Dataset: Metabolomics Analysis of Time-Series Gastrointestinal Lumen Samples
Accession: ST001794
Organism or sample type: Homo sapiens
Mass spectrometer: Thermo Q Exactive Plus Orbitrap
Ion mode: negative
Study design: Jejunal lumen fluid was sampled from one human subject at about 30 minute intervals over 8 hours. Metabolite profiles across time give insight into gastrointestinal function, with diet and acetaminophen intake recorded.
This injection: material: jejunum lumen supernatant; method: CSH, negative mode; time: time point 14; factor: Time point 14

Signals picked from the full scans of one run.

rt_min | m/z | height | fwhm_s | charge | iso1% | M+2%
10.92 | 508.9354 | 1.6e5 | 3 | - | - | -
10.92 | 778.5930 | 1.6e5 | 5 | - | - | -
10.92 | 255.1529 | 1.6e5 | 8 | - | - | -
10.92 | 759.7949 | 1.6e5 | 13 | - | - | -
10.92 | 167.0349 | 1.4e5 | 3 | - | - | -
10.93 | 819.6383 | 4.2e5 | 5 | 1 | 63 | 22
10.93 | 379.2668 | 4.1e5 | 7 | - | - | -
10.93 | 619.4603 | 3.4e5 | 6 | 1 | 42 | -
10.93 | 405.3025 | 2.6e5 | 5 | - | - | -
10.93 | 465.3242 | 2.6e5 | 6 | - | - | -
10.93 | 370.2428 | 1.7e5 | 5 | - | - | -
10.93 | 266.9622 | 1.7e5 | 3 | - | - | -
10.94 | 492.3608 | 5.1e5 | 8 | - | - | -
10.94 | 394.2864 | 3.5e5 | 4 | - | - | -
10.94 | 286.1107 | 2.5e5 | 6 | - | - | -
10.94 | 448.9953 | 2.4e5 | 5 | - | - | -
10.94 | 777.5909 | 2.0e5 | 5 | - | - | -
10.94 | 919.7523 | 1.8e5 | 3 | - | - | -
10.94 | 232.9783 | 1.7e5 | 6 | - | - | -
10.94 | 297.1520 | 1.6e5 | 3 | - | - | -
10.94 | 213.1325 | 1.6e5 | 11 | - | - | -
10.94 | 157.1219 | 5.3e5 | 188 | 1 | 11 | -
10.94 | 344.1345 | 4.6e5 | 15 | - | - | -
10.94 | 892.6790 | 2.6e5 | 7 | 1 | 74 | -
10.94 | 137.0260 | 2.4e5 | 12 | - | - | -
10.94 | 316.9839 | 2.3e5 | 5 | - | - | -
10.94 | 212.1004 | 2.0e5 | 6 | - | - | -
10.94 | 379.2792 | 1.9e5 | 7 | - | - | -
10.94 | 508.3735 | 1.8e5 | 2 | - | - | -
10.94 | 213.1354 | 1.7e5 | 13 | - | - | -
10.94 | 494.9196 | 1.6e5 | 5 | - | - | -
10.94 | 578.4151 | 1.6e5 | 7 | - | - | -
10.95 | 337.2351 | 1.8e5 | 5 | - | - | -
10.95 | 173.1168 | 1.5e5 | 6 | - | - | -
10.95 | 242.9844 | 1.4e5 | 3 | - | - | -
10.96 | 256.2354 | 4.1e5 | 9 | - | - | -
10.96 | 269.0875 | 2.5e5 | 6 | - | - | -
10.96 | 201.0243 | 2.2e5 | 33 | - | - | -
10.96 | 403.3052 | 1.4e5 | 7 | - | - | -
10.96 | 151.0386 | 1.4e5 | 6 | - | - | -
10.97 | 194.9874 | 2.0e5 | 7 | - | - | -
10.97 | 272.0952 | 1.7e5 | 9 | - | - | -
10.97 | 394.2616 | 1.6e5 | 7 | - | - | -
10.97 | 269.2480 | 1.5e5 | 2 | - | - | -
10.97 | 831.6564 | 1.8e5 | 6 | - | - | -
10.97 | 365.2660 | 1.6e5 | 6 | - | - | -
10.97 | 356.2797 | 1.3e5 | 13 | - | - | -
10.98 | 140.9858 | 3.2e5 | 1 | - | - | -
10.98 | 483.3264 | 2.0e5 | 3 | - | - | -
10.98 | 508.3486 | 1.4e5 | 5 | - | - | -
10.99 | 210.0584 | 2.7e5 | 3 | - | - | -
10.99 | 192.9572 | 1.8e5 | 8 | - | - | -
10.99 | 316.9768 | 1.5e5 | 14 | - | - | -
10.99 | 444.9836 | 1.3e5 | 6 | - | - | -
10.99 | 493.3576 | 1.1e5 | 11 | - | - | -
11.00 | 176.9823 | 2.0e5 | 8 | - | - | -
11.00 | 156.9795 | 1.5e5 | 5 | - | - | -
11.01 | 387.0614 | 2.2e5 | 5 | - | - | -
11.01 | 440.9478 | 1.9e5 | 7 | - | - | -
11.01 | 282.2511 | 1.8e5 | 11 | - | - | -
11.02 | 439.2823 | 2.5e5 | 6 | - | - | -
11.02 | 445.2200 | 2.1e5 | 2 | - | - | -
11.02 | 384.9699 | 1.2e5 | 6 | - | - | -
11.03 | 212.9263 | 2.7e5 | 5 | - | - | -
11.03 | 211.2266 | 2.4e5 | 5 | - | - | -
11.03 | 877.6617 | 1.4e5 | 7 | - | - | -
11.05 | 239.0949 | 1.5e5 | 4 | - | - | -
11.06 | 418.9662 | 1.7e5 | 2 | - | - | -
11.06 | 220.0191 | 1.5e5 | 5 | - | - | -
11.06 | 159.9774 | 1.5e5 | 6 | - | - | -
11.06 | 262.9263 | 1.3e5 | 5 | - | - | -
11.07 | 891.6775 | 3.3e5 | 5 | - | - | -
11.07 | 412.9167 | 1.3e5 | 25 | - | - | -
11.08 | 227.2007 | 1.6e5 | 3 | - | - | -
11.09 | 212.0518 | 3.6e5 | 16 | - | - | -
11.09 | 212.0980 | 2.9e5 | 10 | - | - | -
11.09 | 820.6405 | 1.8e5 | 3 | - | - | -
11.09 | 302.0875 | 1.6e5 | 4 | - | - | -
11.09 | 493.3608 | 1.5e5 | 3 | - | - | -
11.11 | 508.3743 | 1.7e5 | 5 | - | - | -
11.12 | 181.0080 | 2.0e5 | 3 | - | - | -
11.12 | 213.0203 | 1.7e5 | 11 | - | - | -
11.12 | 214.0801 | 8.4e5 | 7 | - | - | -
11.12 | 300.0084 | 1.6e5 | 4 | - | - | -
11.12 | 160.9723 | 1.1e5 | 21 | - | - | -
11.14 | 135.0344 | 2.8e5 | 27 | - | - | -
11.14 | 304.2094 | 1.5e5 | 7 | - | - | -
11.14 | 310.9013 | 1.4e5 | 7 | - | - | -
11.15 | 403.3056 | 1.2e5 | 3 | - | - | -
11.15 | 211.2261 | 2.9e5 | 2 | - | - | -
11.15 | 212.9266 | 2.9e5 | 8 | - | - | -
11.17 | 233.9229 | 1.3e5 | 22 | - | - | -
11.19 | 508.9839 | 1.6e5 | 2 | - | - | -
11.19 | 127.0361 | 1.3e5 | 2 | - | - | -
11.20 | 141.0102 | 2.6e5 | 7 | - | - | -
11.21 | 418.9117 | 1.5e5 | 3 | - | - | -
11.22 | 212.1003 | 1.6e5 | 5 | - | - | -
11.22 | 234.9200 | 1.4e5 | 19 | - | - | -
11.22 | 196.0238 | 1.3e5 | 4 | - | - | -
11.22 | 416.9524 | 1.3e5 | 4 | - | - | -
11.22 | 256.0820 | 1.8e5 | 2 | - | - | -
11.23 | 159.9742 | 3.7e5 | 114 | - | - | -
11.23 | 280.9776 | 2.8e5 | 2 | - | - | -
11.23 | 115.9191 | 2.2e5 | 2 | - | - | -
11.23 | 456.0159 | 1.3e5 | 17 | - | - | -
11.24 | 286.1107 | 2.9e5 | 20 | - | - | -
11.24 | 302.0876 | 1.4e5 | 5 | - | - | -
11.24 | 356.2796 | 1.2e5 | 6 | - | - | -
11.25 | 254.9601 | 5.8e5 | 211 | - | - | -
11.27 | 140.9852 | 3.9e5 | 4 | - | - | -
11.27 | 137.0260 | 2.9e5 | 13 | - | - | -
11.27 | 294.1785 | 1.4e5 | 3 | - | - | -
11.27 | 316.9769 | 1.3e5 | 6 | - | - | -
11.28 | 450.3136 | 2.3e5 | 15 | - | - | -
11.28 | 465.3243 | 2.0e5 | 6 | - | - | -
11.28 | 274.1805 | 1.6e5 | 2 | - | - | -
11.28 | 705.5511 | 1.5e5 | 5 | - | - | -
11.29 | 398.9853 | 2.9e5 | 11 | - | - | -
11.29 | 619.4599 | 2.3e5 | 5 | 1 | 33 | -
11.29 | 215.0087 | 1.7e5 | 4 | - | - | -
11.29 | 382.9140 | 1.4e5 | 4 | - | - | -
11.29 | 116.9709 | 4.9e5 | 81 | - | - | -
11.29 | 507.3723 | 4.1e5 | 22 | - | - | -
11.29 | 212.0485 | 1.6e5 | 5 | - | - | -
11.29 | 404.9505 | 1.5e5 | 6 | - | - | -
11.30 | 213.0205 | 1.6e5 | 19 | - | - | -
11.31 | 448.9955 | 2.4e5 | 13 | - | - | -
11.31 | 819.6382 | 2.3e5 | 8 | - | - | -
11.31 | 214.0802 | 9.8e5 | 12 | 1 | 11 | -
11.31 | 141.0217 | 3.0e5 | 11 | - | - | -
11.31 | 126.0909 | 2.0e5 | 7 | - | - | -
11.31 | 777.5909 | 1.8e5 | 6 | - | - | -
11.31 | 482.9847 | 1.7e5 | 8 | - | - | -
11.31 | 508.3734 | 1.6e5 | 2 | - | - | -
11.31 | 359.0302 | 1.5e5 | 2 | - | - | -
11.31 | 605.0033 | 1.5e5 | 8 | - | - | -
11.31 | 935.7235 | 1.4e5 | 3 | - | - | -
11.32 | 483.3265 | 2.1e5 | 3 | - | - | -
11.33 | 384.9702 | 1.6e5 | 3 | - | - | -
11.34 | 373.0457 | 2.5e5 | 14 | - | - | -
11.34 | 352.9769 | 1.4e5 | 11 | - | - | -
11.35 | 137.0259 | 2.3e5 | 5 | - | - | -
11.36 | 248.9961 | 1.8e5 | 6 | - | - | -
11.36 | 429.0128 | 1.4e5 | 6 | - | - | -
11.36 | 495.0047 | 1.4e5 | 7 | - | - | -
11.36 | 455.0491 | 1.3e5 | 3 | - | - | -
11.36 | 511.0158 | 1.2e5 | 9 | - | - | -
11.37 | 141.0099 | 2.5e5 | 2 | - | - | -
11.37 | 232.1693 | 1.2e5 | 6 | - | - | -
11.37 | 522.9995 | 3.1e5 | 26 | - | - | -
11.37 | 348.9650 | 3.1e5 | 19 | - | - | -
11.37 | 269.0875 | 2.1e5 | 4 | - | - | -
11.37 | 418.9116 | 1.5e5 | 5 | - | - | -
11.37 | 470.0310 | 1.4e5 | 2 | - | - | -
11.37 | 417.3213 | 1.3e5 | 3 | - | - | -
11.38 | 236.9704 | 5.1e5 | 195 | - | - | -
11.38 | 135.0344 | 2.5e5 | 13 | - | - | -
11.38 | 279.2320 | 1.5e5 | 5 | - | - | -
11.38 | 396.9703 | 1.5e5 | 3 | - | - | -
11.39 | 305.0585 | 5.2e5 | 110 | - | - | -
11.39 | 141.0517 | 4.8e5 | 12 | - | - | -
11.39 | 934.7268 | 1.9e5 | 3 | - | - | -
11.39 | 262.9754 | 1.7e5 | 8 | - | - | -
11.40 | 277.0273 | 1.4e5 | 5 | - | - | -
11.41 | 212.0470 | 2.2e5 | 6 | - | - | -
11.41 | 199.1693 | 1.4e5 | 6 | - | - | -
11.41 | 213.1327 | 1.7e5 | 7 | - | - | -
11.41 | 255.1527 | 1.3e5 | 7 | - | - | -
11.42 | 347.0101 | 1.9e5 | 4 | - | - | -
11.42 | 620.4624 | 1.5e5 | 2 | - | - | -
11.42 | 196.0238 | 1.5e5 | 16 | - | - | -
11.42 | 310.9014 | 1.4e5 | 3 | - | - | -
11.42 | 154.9947 | 1.4e5 | 5 | - | - | -
11.42 | 404.8959 | 1.3e5 | 5 | - | - | -
11.43 | 141.0216 | 2.8e5 | 10 | - | - | -
11.44 | 211.2265 | 3.0e5 | 3 | - | - | -
11.44 | 212.9264 | 2.9e5 | 3 | - | - | -
11.44 | 388.0285 | 2.7e5 | 22 | - | - | -
11.44 | 374.0126 | 2.3e5 | 5 | - | - | -
11.44 | 394.2864 | 2.2e5 | 8 | - | - | -
11.45 | 291.0429 | 4.0e5 | 92 | - | - | -
11.45 | 212.0959 | 2.4e5 | 8 | - | - | -
11.45 | 137.0260 | 2.0e5 | 6 | - | - | -
11.45 | 414.9974 | 1.6e5 | 19 | - | - | -
11.46 | 440.9478 | 2.4e5 | 5 | - | - | -
11.47 | 330.9990 | 5.1e5 | 105 | - | - | -
11.47 | 497.0007 | 2.2e5 | 8 | - | - | -
11.48 | 143.0196 | 4.0e5 | 123 | - | - | -
11.48 | 445.2203 | 1.7e5 | 5 | - | - | -
11.49 | 480.9881 | 1.5e5 | 4 | - | - | -
11.50 | 214.0802 | 1.0e6 | 5 | - | - | -
11.50 | 469.0643 | 1.4e5 | 4 | - | - | -
11.50 | 605.0027 | 1.3e5 | 5 | - | - | -
11.51 | 157.0105 | 1.5e5 | 6 | - | - | -
11.51 | 322.9474 | 1.4e5 | 12 | - | - | -
11.51 | 198.9743 | 1.3e5 | 12 | - | - | -
11.51 | 416.9526 | 1.3e5 | 10 | - | - | -
11.51 | 310.9012 | 1.3e5 | 5 | - | - | -
11.52 | 213.1355 | 1.6e5 | 7 | - | - | -
11.52 | 159.1013 | 1.4e5 | 3 | - | - | -
11.52 | 522.9508 | 1.4e5 | 5 | - | - | -
11.52 | 220.0189 | 1.3e5 | 3 | - | - | -
11.52 | 350.9619 | 1.2e5 | 5 | - | - | -
11.53 | 209.0033 | 9.4e5 | 153 | - | - | -
11.53 | 227.2007 | 1.3e5 | 14 | - | - | -
11.54 | 212.9259 | 2.8e5 | 5 | - | - | -
11.54 | 409.2902 | 1.5e5 | 10 | - | - | -
11.54 | 413.0018 | 3.3e5 | 26 | - | - | -
11.55 | 234.9199 | 1.4e5 | 12 | - | - | -
11.55 | 286.9110 | 1.4e5 | 10 | - | - | -
11.55 | 213.0143 | 1.3e5 | 5 | - | - | -
11.56 | 212.0214 | 5.4e5 | 2 | - | - | -
11.56 | 933.7242 | 3.0e5 | 6 | 1 | 62 | -
11.56 | 434.9801 | 1.4e5 | 4 | - | - | -
11.56 | 874.7052 | 1.3e5 | 4 | - | - | -
11.56 | 126.9967 | 9.8e4 | 5 | - | - | -
11.57 | 141.0453 | 3.7e5 | 8 | - | - | -
11.57 | 497.0005 | 2.3e5 | 13 | - | - | -
11.57 | 176.9824 | 2.2e5 | 7 | - | - | -
11.57 | 455.0488 | 1.5e5 | 4 | - | - | -
11.58 | 345.0145 | 4.9e5 | 48 | - | - | -
11.58 | 427.0173 | 3.1e5 | 22 | - | - | -
11.58 | 387.0614 | 2.9e5 | 15 | - | - | -
11.58 | 292.0100 | 1.8e5 | 9 | - | - | -
11.58 | 430.9679 | 1.8e5 | 8 | - | - | -
11.58 | 155.9455 | 1.3e5 | 15 | - | - | -
11.58 | 470.0314 | 1.2e5 | 4 | - | - | -
11.59 | 381.0081 | 6.0e5 | 156 | - | - | -
11.59 | 137.0260 | 2.4e5 | 9 | - | - | -
11.59 | 508.9350 | 2.0e5 | 5 | - | - | -
11.59 | 495.0049 | 1.8e5 | 3 | - | - | -
11.60 | 212.1003 | 2.6e5 | 14 | - | - | -
11.60 | 212.0517 | 2.5e5 | 6 | - | - | -
11.61 | 316.9768 | 1.5e5 | 3 | - | - | -
11.61 | 359.9973 | 1.4e5 | 5 | - | - | -
11.62 | 224.0223 | 3.1e5 | 20 | - | - | -
11.62 | 215.0813 | 1.4e5 | 14 | - | - | -
11.62 | 455.0484 | 1.3e5 | 12 | - | - | -
11.62 | 404.9503 | 1.2e5 | 7 | - | - | -
11.63 | 143.9899 | 1.5e5 | 18 | - | - | -
11.63 | 302.0875 | 1.4e5 | 6 | - | - | -
11.63 | 212.1337 | 9.9e5 | 6 | - | - | -
11.63 | 440.9965 | 6.0e5 | 86 | - | - | -
11.63 | 362.9807 | 3.4e5 | 16 | - | - | -
11.63 | 280.9778 | 3.0e5 | 6 | - | - | -
11.63 | 551.0310 | 2.8e5 | 6 | - | - | -
11.63 | 263.0118 | 2.8e5 | 3 | - | - | -
11.63 | 332.9946 | 2.2e5 | 5 | - | - | -
11.63 | 334.9496 | 1.6e5 | 4 | - | - | -
11.63 | 511.0157 | 1.4e5 | 7 | - | - | -
11.63 | 444.9832 | 1.4e5 | 5 | - | - | -
11.64 | 336.9088 | 1.7e5 | 8 | - | - | -
11.64 | 482.3319 | 1.7e5 | 7 | - | - | -
11.64 | 508.3732 | 1.1e5 | 9 | - | - | -
11.65 | 135.0343 | 2.4e5 | 6 | - | - | -
11.65 | 163.1114 | 2.2e5 | 14 | - | - | -
11.66 | 537.0152 | 3.3e5 | 23 | - | - | -
11.68 | 212.0203 | 1.0e6 | 4 | - | - | -
11.68 | 140.9997 | 7.6e5 | 11 | - | - | -
11.68 | 141.0459 | 3.8e5 | 6 | - | - | -
11.68 | 439.2822 | 1.9e5 | 7 | - | - | -
11.69 | 455.0123 | 9.4e5 | 45 | - | - | -
11.69 | 469.0276 | 7.9e5 | 53 | - | - | -
11.69 | 118.9680 | 2.3e5 | 9 | - | - | -
11.69 | 508.9836 | 2.2e5 | 2 | - | - | -
11.69 | 495.0045 | 1.3e5 | 3 | - | - | -
11.70 | 128.0031 | 2.3e5 | 11 | - | - | -
11.70 | 412.9167 | 1.6e5 | 3 | - | - | -
11.71 | 141.0213 | 2.9e5 | 7 | - | - | -
11.72 | 463.0111 | 2.9e5 | 26 | - | - | -
11.72 | 316.9838 | 2.5e5 | 10 | - | - | -
11.72 | 277.0275 | 1.4e5 | 10 | - | - | -
11.72 | 141.0234 | 2.2e5 | 4 | - | - | -
11.73 | 492.3604 | 5.3e5 | 7 | 1 | 15 | -
11.73 | 212.0926 | 4.5e5 | 43 | - | - | -
11.73 | 140.9851 | 3.8e5 | 14 | - | - | -
11.73 | 450.3134 | 2.8e5 | 6 | - | - | -
11.73 | 1001.8044 | 1.7e5 | 2 | - | - | -
11.74 | 369.2395 | 7.8e5 | 23 | 1 | 21 | -
11.74 | 139.0055 | 7.6e5 | 3 | - | - | -
11.74 | 379.2671 | 3.6e5 | 4 | - | - | -
11.74 | 819.6376 | 3.4e5 | 6 | 1 | 60 | -
11.75 | 230.0479 | 6.9e5 | 9 | - | - | -
11.75 | 577.4129 | 4.8e5 | 3 | - | - | -
11.75 | 306.0257 | 4.2e5 | 64 | - | - | -
11.75 | 141.0217 | 3.4e5 | 6 | - | - | -
11.75 | 363.2562 | 2.9e5 | 8 | - | - | -
11.75 | 201.0242 | 2.2e5 | 6 | - | - | -
11.75 | 290.1751 | 1.9e5 | 3 | - | - | -
11.75 | 220.9948 | 1.9e5 | 14 | - | - | -
11.75 | 255.1528 | 1.9e5 | 3 | - | - | -
11.75 | 151.0386 | 1.8e5 | 4 | - | - | -
11.75 | 379.2792 | 1.7e5 | 3 | - | - | -
11.76 | 166.0315 | 9.7e5 | 15 | - | - | -
11.76 | 210.0585 | 3.4e5 | 22 | - | - | -
11.76 | 405.3026 | 2.7e5 | 4 | - | - | -
11.76 | 272.0952 | 2.4e5 | 4 | - | - | -
11.76 | 417.3210 | 2.1e5 | 3 | - | - | -
11.76 | 304.2125 | 1.6e5 | 6 | - | - | -
11.76 | 140.9848 | 4.1e5 | 5 | - | - | -
11.76 | 141.0471 | 3.5e5 | 8 | - | - | -
11.76 | 171.1377 | 3.5e5 | 10 | - | - | -
11.76 | 256.0821 | 3.3e5 | 8 | - | - | -
11.76 | 352.2118 | 2.7e5 | 5 | - | - | -
11.76 | 300.1252 | 2.3e5 | 2 | - | - | -
11.76 | 148.1116 | 2.0e5 | 5 | - | - | -
11.76 | 209.0659 | 1.9e5 | 6 | - | - | -
11.76 | 352.9768 | 1.8e5 | 8 | - | - | -
11.76 | 143.0698 | 1.4e5 | 8 | - | - | -
11.77 | 214.0802 | 1.0e6 | 11 | - | - | -
11.77 | 383.1735 | 2.8e5 | 8 | - | - | -
11.78 | 135.0342 | 2.9e5 | 4 | - | - | -
11.78 | 533.4050 | 1.6e5 | 8 | - | - | -
11.79 | 262.9753 | 2.9e5 | 8 | - | - | -
11.79 | 213.0204 | 1.9e5 | 7 | - | - | -
11.79 | 212.0481 | 1.7e5 | 11 | - | - | -
11.79 | 269.0874 | 5.3e5 | 6 | - | - | -
11.79 | 274.1804 | 2.5e5 | 5 | - | - | -
11.79 | 330.9626 | 1.9e5 | 5 | - | - | -
11.80 | 358.9939 | 1.0e6 | 106 | - | - | -
11.80 | 276.9908 | 7.1e5 | 101 | - | - | -
11.80 | 298.1291 | 6.5e5 | 12 | - | - | -
11.80 | 316.1031 | 5.9e5 | 7 | - | - | -
11.80 | 344.9780 | 5.6e5 | 10 | - | - | -
11.80 | 426.9809 | 3.8e5 | 22 | - | - | -
11.80 | 356.2796 | 2.7e5 | 5 | - | - | -
11.80 | 137.0259 | 2.3e5 | 5 | - | - | -
11.80 | 194.9874 | 2.3e5 | 12 | - | - | -
11.80 | 341.1265 | 2.0e5 | 5 | - | - | -
11.80 | 494.9683 | 1.7e5 | 3 | - | - | -
11.80 | 391.1416 | 1.5e5 | 9 | - | - | -
11.81 | 393.2946 | 7.8e5 | 16 | - | - | -
11.81 | 225.1097 | 2.6e5 | 2 | - | - | -
11.81 | 412.9655 | 2.4e5 | 2 | - | - | -
11.81 | 240.1051 | 2.4e5 | 2 | - | - | -
11.81 | 425.3372 | 1.0e5 | 7 | - | - | -
11.82 | 126.0908 | 3.8e5 | 7 | - | - | -
11.82 | 239.0948 | 3.4e5 | 7 | - | - | -
11.82 | 391.4296 | 1.6e5 | 2 | - | - | -
11.82 | 211.2268 | 2.5e5 | 6 | - | - | -
11.82 | 294.1784 | 1.9e5 | 4 | - | - | -
11.83 | 174.1120 | 1.5e5 | 4 | - | - | -
11.84 | 140.9844 | 3.6e5 | 9 | - | - | -
11.84 | 314.9270 | 1.5e5 | 8 | - | - | -
11.85 | 507.3727 | 7.3e5 | 14 | 1 | 30 | -
11.85 | 819.6380 | 6.2e5 | 7 | - | - | -
11.85 | 619.4601 | 4.5e5 | 18 | - | - | -
11.85 | 465.3245 | 3.7e5 | 12 | 1 | 21 | -
11.85 | 215.0034 | 3.7e5 | 18 | - | - | -
11.85 | 337.2350 | 3.4e5 | 5 | - | - | -
11.85 | 777.5911 | 2.5e5 | 8 | - | - | -
11.85 | 358.9451 | 2.3e5 | 6 | - | - | -
11.85 | 391.3172 | 2.3e5 | 14 | - | - | -
11.85 | 705.5512 | 2.2e5 | 11 | - | - | -
11.85 | 892.6788 | 2.0e5 | 2 | - | - | -
11.85 | 672.4144 | 1.8e5 | 6 | - | - | -
11.86 | 276.9421 | 2.0e5 | 6 | - | - | -
11.86 | 213.1341 | 1.9e5 | 17 | - | - | -
11.86 | 331.2663 | 6.2e5 | 33 | 1 | 32 | -
11.86 | 405.3026 | 2.5e5 | 5 | - | - | -
11.86 | 414.9970 | 1.8e5 | 5 | - | - | -
11.86 | 417.3033 | 1.5e5 | 5 | - | - | -
11.87 | 115.9191 | 1.4e5 | 3 | - | - | -
11.88 | 430.9678 | 1.9e5 | 4 | - | - | -
11.88 | 262.0201 | 1.7e5 | 15 | - | - | -
11.88 | 226.0533 | 1.6e5 | 9 | - | - | -
11.89 | 820.6413 | 3.8e5 | 5 | - | - | -
11.89 | 450.3136 | 2.2e5 | 9 | - | - | -
11.89 | 396.9298 | 1.9e5 | 4 | - | - | -
11.89 | 336.9633 | 1.8e5 | 5 | - | - | -
11.89 | 440.9479 | 1.4e5 | 6 | - | - | -
11.89 | 445.3529 | 2.1e5 | 5 | - | - | -
11.89 | 941.7828 | 1.8e5 | 5 | - | - | -
11.89 | 843.8889 | 1.5e5 | 7 | - | - | -
11.90 | 427.0172 | 2.4e5 | 9 | - | - | -
11.90 | 135.0343 | 2.2e5 | 3 | - | - | -
11.90 | 212.1016 | 1.5e5 | 18 | - | - | -
11.91 | 1001.8049 | 4.4e5 | 6 | 1 | 58 | 36
11.91 | 469.2644 | 3.9e5 | 16 | - | - | -
11.91 | 891.6759 | 3.1e5 | 2 | - | - | -
11.91 | 137.0260 | 2.7e5 | 3 | - | - | -
11.91 | 344.9294 | 1.4e5 | 10 | - | - | -
11.92 | 156.9796 | 1.7e5 | 2 | - | - | -
11.93 | 212.1271 | 1.0e6 | 4 | - | - | -
11.94 | 409.2437 | 2.1e5 | 2 | - | - | -
11.94 | 482.3319 | 2.0e5 | 4 | - | - | -
11.94 | 304.2124 | 1.6e5 | 5 | - | - | -
11.95 | 403.3053 | 1.4e5 | 2 | - | - | -
11.96 | 154.9947 | 1.5e5 | 4 | - | - | -
11.96 | 262.9754 | 1.8e5 | 4 | - | - | -
11.96 | 232.1695 | 1.1e5 | 9 | - | - | -
11.97 | 212.0960 | 2.8e5 | 20 | - | - | -
11.97 | 157.0105 | 1.4e5 | 12 | - | - | -
11.98 | 137.0259 | 1.9e5 | 8 | - | - | -
11.98 | 394.2618 | 1.9e5 | 8 | - | - | -
11.99 | 135.0343 | 2.6e5 | 5 | - | - | -
11.99 | 118.9680 | 2.5e5 | 16 | - | - | -
11.99 | 483.3267 | 1.9e5 | 6 | - | - | -
11.99 | 942.7855 | 1.4e5 | 11 | - | - | -
11.99 | 445.2203 | 2.0e5 | 6 | - | - | -
